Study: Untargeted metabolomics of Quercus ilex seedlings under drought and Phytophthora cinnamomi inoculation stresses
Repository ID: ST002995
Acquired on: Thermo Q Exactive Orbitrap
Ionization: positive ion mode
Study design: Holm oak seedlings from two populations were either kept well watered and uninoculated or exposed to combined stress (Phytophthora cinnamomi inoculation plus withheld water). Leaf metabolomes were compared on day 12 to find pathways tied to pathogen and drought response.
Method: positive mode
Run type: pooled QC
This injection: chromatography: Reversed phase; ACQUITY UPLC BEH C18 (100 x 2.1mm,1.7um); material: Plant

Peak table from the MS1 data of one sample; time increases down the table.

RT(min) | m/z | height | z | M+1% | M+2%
0.11 | 85.0282 | 1.3e6 | - | - | -
0.18 | 196.0026 | 3.6e6 | - | - | -
0.32 | 167.9712 | 2.3e6 | - | - | -
0.36 | 191.9716 | 3.7e6 | - | - | -
0.36 | 104.9631 | 3.5e6 | - | - | -
0.36 | 161.9693 | 3.0e6 | - | - | -
0.36 | 141.9584 | 2.7e6 | - | - | -
0.36 | 175.9848 | 2.4e6 | - | - | -
0.36 | 150.9685 | 2.2e6 | - | - | -
0.36 | 116.9717 | 1.8e6 | - | - | -
0.36 | 164.9842 | 1.5e6 | - | - | -
0.36 | 159.9689 | 1.2e6 | - | - | -
0.36 | 122.9736 | 1.1e6 | - | - | -
0.36 | 90.9475 | 1.1e6 | - | - | -
0.36 | 130.9873 | 1.0e6 | - | - | -
0.36 | 173.9845 | 9.8e5 | - | - | -
0.36 | 117.9795 | 9.3e5 | - | - | -
0.36 | 177.9803 | 9.3e5 | - | - | -
0.37 | 105.0013 | 6.5e6 | - | - | -
0.37 | 86.9915 | 2.6e6 | - | - | -
0.37 | 190.9886 | 1.7e6 | - | - | -
0.37 | 181.0284 | 1.5e6 | - | - | -
0.39 | 121.0075 | 7.1e6 | - | - | -
0.39 | 198.9849 | 6.9e6 | - | - | -
0.39 | 184.9693 | 6.0e6 | - | - | -
0.39 | 139.0179 | 5.1e6 | - | - | -
0.39 | 93.0125 | 3.3e6 | - | - | -
0.39 | 153.0331 | 3.2e6 | - | - | -
0.39 | 270.9546 | 2.6e6 | - | - | -
0.39 | 167.0128 | 2.5e6 | - | - | -
0.39 | 135.0230 | 1.5e6 | - | - | -
0.39 | 156.9747 | 1.3e6 | - | - | -
0.40 | 144.9806 | 2.3e6 | - | - | -
0.40 | 181.0016 | 2.1e6 | - | - | -
0.40 | 261.0454 | 1.5e6 | - | - | -
0.41 | 129.0030 | 7.6e6 | - | - | -
0.41 | 268.9475 | 7.3e6 | 1 | 27 | -
0.41 | 117.9455 | 7.0e6 | - | - | -
0.41 | 198.9396 | 6.7e6 | 1 | 12 | -
0.41 | 256.0148 | 6.7e6 | - | - | -
0.41 | 70.9794 | 6.6e6 | - | - | -
0.41 | 231.9257 | 6.6e6 | - | - | -
0.41 | 400.9381 | 6.5e6 | - | - | -
0.41 | 82.0136 | 6.0e6 | - | - | -
0.41 | 73.0133 | 5.8e6 | - | - | -
0.41 | 236.9940 | 5.7e6 | - | - | -
0.41 | 115.0238 | 5.7e6 | - | - | -
0.41 | 159.0499 | 5.4e6 | - | - | -
0.41 | 163.9872 | 5.1e6 | - | - | -
0.41 | 223.9886 | 5.0e6 | - | - | -
0.41 | 300.9738 | 5.0e6 | - | - | -
0.41 | 243.9968 | 5.0e6 | - | - | -
0.41 | 135.9561 | 5.0e6 | - | - | -
0.41 | 158.9720 | 4.2e6 | - | - | -
0.41 | 288.9555 | 4.2e6 | - | - | -
0.41 | 287.9589 | 4.1e6 | - | - | -
0.41 | 109.0344 | 4.0e6 | - | - | -
0.41 | 231.0346 | 3.8e6 | - | - | -
0.41 | 174.0245 | 3.7e6 | - | - | -
0.41 | 217.9505 | 3.6e6 | - | - | -
0.41 | 174.0608 | 3.5e6 | - | - | -
0.41 | 173.0655 | 3.5e6 | - | - | -
0.41 | 330.9305 | 3.3e6 | - | - | -
0.41 | 106.9630 | 3.2e6 | - | - | -
0.41 | 172.9876 | 3.2e6 | - | - | -
0.41 | 414.9541 | 3.1e6 | - | - | -
0.41 | 302.9710 | 2.9e6 | - | - | -
0.41 | 162.0299 | 2.9e6 | - | - | -
0.41 | 166.9861 | 2.6e6 | - | - | -
0.41 | 344.9464 | 2.5e6 | - | - | -
0.41 | 301.9745 | 2.5e6 | - | - | -
0.41 | 170.0295 | 2.5e6 | - | - | -
0.41 | 251.1597 | 2.5e6 | - | - | -
0.41 | 138.9913 | 2.4e6 | - | - | -
0.41 | 155.0292 | 2.3e6 | - | - | -
0.41 | 141.0136 | 2.2e6 | - | - | -
0.41 | 113.0186 | 2.1e6 | - | - | -
0.41 | 177.0066 | 8.8e5 | - | - | -
0.42 | 127.0343 | 4.8e6 | - | - | -
0.42 | 91.4483 | 1.1e6 | - | - | -
0.43 | 189.1594 | 4.7e6 | - | - | -
0.43 | 272.9436 | 2.8e6 | - | - | -
0.46 | 337.1712 | 8.7e6 | - | - | -
0.46 | 122.0809 | 6.4e6 | - | - | -
0.46 | 105.1038 | 5.5e6 | - | - | -
0.46 | 236.1489 | 9.8e5 | - | - | -
0.47 | 176.1026 | 8.5e6 | - | - | -
0.47 | 87.0551 | 6.3e6 | - | - | -
0.47 | 86.0598 | 4.4e6 | - | - | -
0.47 | 141.0656 | 4.1e6 | - | - | -
0.47 | 159.0761 | 4.0e6 | - | - | -
0.47 | 258.1098 | 3.7e6 | - | - | -
0.47 | 275.1233 | 3.6e6 | - | - | -
0.47 | 277.1025 | 3.2e6 | - | - | -
0.47 | 74.0598 | 3.1e6 | - | - | -
0.47 | 213.0965 | 3.0e6 | - | - | -
0.47 | 342.1390 | 3.0e6 | - | - | -
0.47 | 224.1124 | 2.9e6 | - | - | -
0.47 | 88.0391 | 2.8e6 | - | - | -
0.47 | 194.1020 | 2.0e6 | - | - | -
